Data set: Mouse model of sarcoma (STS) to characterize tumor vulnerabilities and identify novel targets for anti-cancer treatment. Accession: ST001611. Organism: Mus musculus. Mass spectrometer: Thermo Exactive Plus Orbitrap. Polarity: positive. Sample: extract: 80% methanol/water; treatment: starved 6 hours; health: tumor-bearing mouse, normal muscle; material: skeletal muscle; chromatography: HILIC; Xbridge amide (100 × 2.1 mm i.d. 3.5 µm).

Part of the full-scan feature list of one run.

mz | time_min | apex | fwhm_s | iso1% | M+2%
332.922 | 9.05 | 2.4e5 | 10 | - | -
687.728 | 9.05 | 2.0e5 | 10 | - | -
589.751 | 9.05 | 2.0e5 | 13 | 33 | -
234.933 | 9.05 | 2.0e5 | 12 | - | -
737.714 | 9.05 | 1.7e5 | 12 | - | -
473.809 | 9.05 | 1.5e5 | 13 | - | -
332.862 | 9.05 | 1.5e5 | 12 | - | -
234.898 | 9.05 | 1.4e5 | 12 | - | -
648.791 | 9.05 | 1.4e5 | 8 | - | -
639.736 | 9.05 | 1.3e5 | 9 | - | -
138.933 | 9.05 | 1.3e5 | 12 | - | -
474.907 | 9.05 | 1.1e5 | 14 | - | -
884.680 | 9.05 | 9.7e4 | 8 | - | -
539.764 | 9.05 | 9.2e4 | 12 | - | -
234.877 | 9.05 | 8.2e4 | 9 | - | -
850.697 | 9.05 | 8.1e4 | 9 | - | -
94.933 | 9.05 | 8.1e4 | 19 | - | -
530.770 | 9.05 | 6.6e4 | 7 | - | -
822.701 | 9.05 | 6.4e4 | 7 | - | -
760.768 | 9.05 | 6.4e4 | 6 | - | -
368.862 | 9.05 | 6.1e4 | 7 | - | -
176.849 | 9.05 | 5.8e4 | 16 | - | -
686.837 | 9.05 | 5.4e4 | 9 | - | -
472.863 | 9.05 | 2.9e4 | 9 | - | -
670.735 | 9.07 | 1.5e5 | 14 | - | -
756.683 | 9.07 | 9.7e4 | 10 | - | -
290.867 | 9.07 | 7.7e4 | 14 | - | -
855.656 | 9.07 | 7.1e4 | 13 | - | -
628.750 | 9.07 | 6.1e4 | 12 | - | -
534.826 | 9.07 | 5.8e4 | 12 | - | -
786.206 | 9.07 | 5.7e4 | 9 | - | -
320.917 | 9.07 | 4.6e4 | 16 | - | -
868.710 | 9.07 | 2.8e4 | 6 | - | -
294.930 | 9.09 | 4.7e5 | 21 | - | -
472.786 | 9.09 | 4.4e5 | 16 | 15 | 58
376.929 | 9.09 | 3.7e5 | 16 | 21 | 35
608.720 | 9.09 | 3.4e5 | 15 | 28 | -
570.763 | 9.09 | 3.2e5 | 15 | - | -
138.920 | 9.09 | 3.1e5 | 20 | - | -
136.948 | 9.09 | 2.9e5 | 15 | - | -
430.795 | 9.09 | 2.6e5 | 16 | - | -
98.924 | 9.09 | 1.9e5 | 21 | - | -
348.785 | 9.09 | 1.8e5 | 17 | - | -
532.807 | 9.09 | 1.7e5 | 15 | - | -
572.761 | 9.09 | 1.6e5 | 15 | - | -
310.829 | 9.09 | 1.6e5 | 17 | - | -
528.772 | 9.09 | 1.6e5 | 15 | - | -
136.950 | 9.09 | 1.4e5 | 15 | - | -
293.886 | 9.09 | 1.2e5 | 15 | - | -
136.953 | 9.09 | 1.1e5 | 10 | - | -
358.814 | 9.09 | 1.0e5 | 15 | - | -
394.905 | 9.09 | 1.0e5 | 9 | - | -
786.703 | 9.09 | 1.0e5 | 7 | - | -
456.831 | 9.09 | 9.6e4 | 15 | - | -
631.806 | 9.09 | 9.1e4 | 9 | - | -
334.816 | 9.09 | 8.8e4 | 7 | - | -
566.709 | 9.09 | 6.9e4 | 8 | - | -
140.918 | 9.09 | 6.5e4 | 17 | - | -
166.951 | 9.09 | 5.4e4 | 15 | - | -
492.882 | 9.09 | 5.2e4 | 6 | - | -
302.905 | 9.09 | 5.1e4 | 15 | - | -
612.716 | 9.09 | 4.9e4 | 6 | - | -
768.694 | 9.09 | 4.8e4 | 7 | - | -
282.863 | 9.09 | 4.8e4 | 12 | - | -
476.782 | 9.09 | 4.7e4 | 16 | - | -
234.959 | 9.09 | 4.7e4 | 14 | - | -
335.878 | 9.09 | 4.5e4 | 12 | - | -
544.739 | 9.09 | 3.6e4 | 13 | - | -
332.818 | 9.11 | 4.3e5 | 17 | - | -
630.782 | 9.11 | 3.7e5 | 15 | - | -
374.810 | 9.11 | 3.2e5 | 16 | - | -
276.851 | 9.11 | 3.1e5 | 16 | - | -
276.868 | 9.11 | 1.6e5 | 16 | - | -
376.807 | 9.11 | 1.3e5 | 17 | - | -
98.926 | 9.11 | 8.3e4 | 21 | - | -
534.806 | 9.11 | 7.9e4 | 10 | - | -
770.694 | 9.11 | 6.6e4 | 5 | - | -
808.654 | 9.11 | 4.8e4 | 8 | - | -
412.823 | 9.11 | 4.7e4 | 7 | - | -
404.751 | 9.13 | 5.0e4 | 7 | - | -
412.765 | 9.15 | 3.6e5 | 19 | - | -
176.884 | 9.15 | 3.1e5 | 8 | - | -
350.896 | 9.15 | 1.7e5 | 9 | - | -
414.763 | 9.15 | 1.6e5 | 9 | - | -
510.742 | 9.15 | 1.5e5 | 19 | - | -
376.789 | 9.15 | 1.4e5 | 10 | - | -
306.775 | 9.15 | 1.3e5 | 10 | - | -
334.919 | 9.15 | 1.3e5 | 20 | - | -
474.766 | 9.15 | 1.1e5 | 8 | - | -
632.760 | 9.15 | 1.1e5 | 8 | - | -
94.933 | 9.15 | 9.5e4 | 6 | - | -
296.928 | 9.15 | 8.3e4 | 19 | - | -
572.742 | 9.15 | 8.3e4 | 9 | - | -
336.853 | 9.15 | 8.2e4 | 7 | - | -
196.953 | 9.15 | 6.7e4 | 14 | - | -
312.828 | 9.15 | 6.2e4 | 17 | - | -
574.741 | 9.15 | 6.0e4 | 6 | - | -
658.706 | 9.15 | 5.9e4 | 14 | - | -
336.915 | 9.15 | 5.5e4 | 10 | - | -
357.963 | 9.15 | 4.3e4 | 8 | - | -
176.902 | 9.15 | 4.3e4 | 9 | - | -
534.786 | 9.15 | 4.1e4 | 7 | - | -
318.784 | 9.15 | 4.1e4 | 7 | - | -
201.934 | 9.15 | 3.9e4 | 10 | - | -
634.741 | 9.15 | 3.8e4 | 5 | - | -
448.873 | 9.15 | 3.7e4 | 4 | - | -
178.882 | 9.15 | 3.4e4 | 6 | - | -
338.832 | 9.15 | 3.3e4 | 6 | - | -
468.732 | 9.15 | 3.2e4 | 6 | - | -
424.967 | 9.15 | 3.2e4 | 14 | - | -
429.241 | 9.15 | 3.1e4 | 14 | - | -
374.854 | 9.15 | 2.7e4 | 6 | - | -
216.848 | 9.15 | 2.6e4 | 5 | - | -
232.842 | 9.17 | 3.6e5 | 10 | - | -
250.808 | 9.17 | 3.6e5 | 14 | - | -
316.786 | 9.17 | 2.5e5 | 10 | - | -
276.832 | 9.17 | 2.0e5 | 10 | - | -
370.754 | 9.17 | 1.6e5 | 7 | - | -
252.919 | 9.17 | 1.4e5 | 12 | - | -
234.840 | 9.17 | 1.2e5 | 10 | - | -
670.718 | 9.17 | 7.2e4 | 6 | - | -
414.745 | 9.17 | 7.0e4 | 6 | - | -
278.830 | 9.17 | 6.9e4 | 6 | - | -
352.893 | 9.17 | 6.7e4 | 6 | - | -
372.752 | 9.17 | 6.4e4 | 8 | - | -
112.896 | 9.17 | 5.8e4 | 21 | - | -
336.949 | 9.17 | 5.6e4 | 8 | - | -
374.905 | 9.17 | 5.2e4 | 11 | - | -
388.721 | 9.17 | 4.9e4 | 6 | - | -
610.696 | 9.17 | 4.7e4 | 5 | - | -
308.773 | 9.17 | 4.5e4 | 6 | - | -
238.939 | 9.17 | 4.2e4 | 7 | - | -
550.679 | 9.17 | 4.1e4 | 6 | - | -
295.933 | 9.17 | 3.9e4 | 5 | - | -
512.722 | 9.17 | 3.9e4 | 5 | - | -
672.697 | 9.17 | 3.8e4 | 6 | - | -
415.019 | 9.17 | 3.8e4 | 5 | - | -
452.700 | 9.17 | 3.7e4 | 6 | - | -
574.721 | 9.17 | 3.1e4 | 7 | - | -
231.989 | 9.19 | 2.1e5 | 24 | - | -
207.989 | 9.19 | 1.2e5 | 13 | - | -
84.045 | 9.19 | 4.3e4 | 18 | - | -
233.987 | 9.19 | 3.6e4 | 10 | - | -
269.945 | 9.19 | 3.4e4 | 6 | - | -
203.983 | 9.19 | 3.3e4 | 7 | - | -
236.942 | 9.21 | 1.2e5 | 12 | - | -
236.888 | 9.21 | 7.4e4 | 7 | - | -
220.910 | 9.21 | 3.6e4 | 6 | - | -
378.787 | 9.21 | 3.5e4 | 6 | - | -
154.942 | 9.21 | 2.8e4 | 6 | - | -
217.939 | 9.21 | 2.7e4 | 8 | - | -
102.066 | 9.21 | 2.3e4 | 10 | - | -
314.845 | 9.23 | 1.5e5 | 11 | - | -
143.036 | 9.23 | 9.7e4 | 9 | - | -
241.130 | 9.23 | 9.4e4 | 17 | - | -
184.074 | 9.23 | 6.9e4 | 9 | - | -
349.055 | 9.23 | 6.2e4 | 9 | - | -
222.030 | 9.23 | 5.9e4 | 10 | - | -
387.011 | 9.23 | 5.7e4 | 8 | - | -
194.877 | 9.23 | 5.4e4 | 6 | - | -
160.046 | 9.23 | 5.2e4 | 5 | - | -
428.037 | 9.23 | 4.4e4 | 7 | - | -
348.070 | 9.23 | 3.3e4 | 6 | - | -
259.985 | 9.23 | 3.0e4 | 7 | - | -
128.071 | 9.23 | 3.0e4 | 10 | - | -
189.053 | 9.23 | 2.9e4 | 7 | - | -
124.087 | 9.23 | 2.9e4 | 8 | - | -
494.769 | 9.23 | 2.8e4 | 4 | - | -
157.080 | 9.23 | 2.6e4 | 5 | - | -
178.036 | 9.23 | 2.3e4 | 7 | - | -
250.844 | 9.23 | 2.1e4 | 5 | - | -
196.878 | 9.25 | 4.5e5 | 5 | - | -
298.814 | 9.25 | 3.4e5 | 5 | - | -
158.013 | 9.25 | 2.3e5 | 6 | - | -
216.868 | 9.25 | 2.2e5 | 4 | - | -
126.103 | 9.25 | 2.2e5 | 9 | - | -
170.033 | 9.25 | 2.2e5 | 8 | - | -
194.118 | 9.25 | 2.1e5 | 6 | - | -
276.908 | 9.25 | 1.8e5 | 5 | - | -
116.986 | 9.25 | 1.5e5 | 7 | - | -
160.134 | 9.25 | 1.5e5 | 6 | - | -
438.859 | 9.25 | 1.4e5 | 8 | - | -
234.834 | 9.25 | 1.1e5 | 4 | - | -
109.076 | 9.25 | 8.2e4 | 10 | - | -
98.984 | 9.25 | 7.6e4 | 11 | - | -
302.905 | 9.25 | 7.2e4 | 6 | - | -
167.049 | 9.25 | 6.3e4 | 8 | - | -
255.098 | 9.25 | 5.3e4 | 5 | - | -
127.098 | 9.25 | 5.1e4 | 7 | - | -
233.079 | 9.25 | 4.6e4 | 7 | - | -
166.052 | 9.25 | 4.3e4 | 7 | - | -
152.022 | 9.25 | 4.2e4 | 6 | - | -
120.102 | 9.25 | 4.1e4 | 8 | - | -
70.065 | 9.25 | 3.8e4 | 6 | - | -
119.019 | 9.25 | 3.6e4 | 5 | - | -
274.105 | 9.25 | 3.5e4 | 7 | - | -
275.914 | 9.25 | 3.5e4 | 8 | - | -
218.150 | 9.25 | 3.4e4 | 5 | - | -
100.024 | 9.25 | 3.3e4 | 5 | - | -
200.069 | 9.25 | 3.1e4 | 7 | - | -
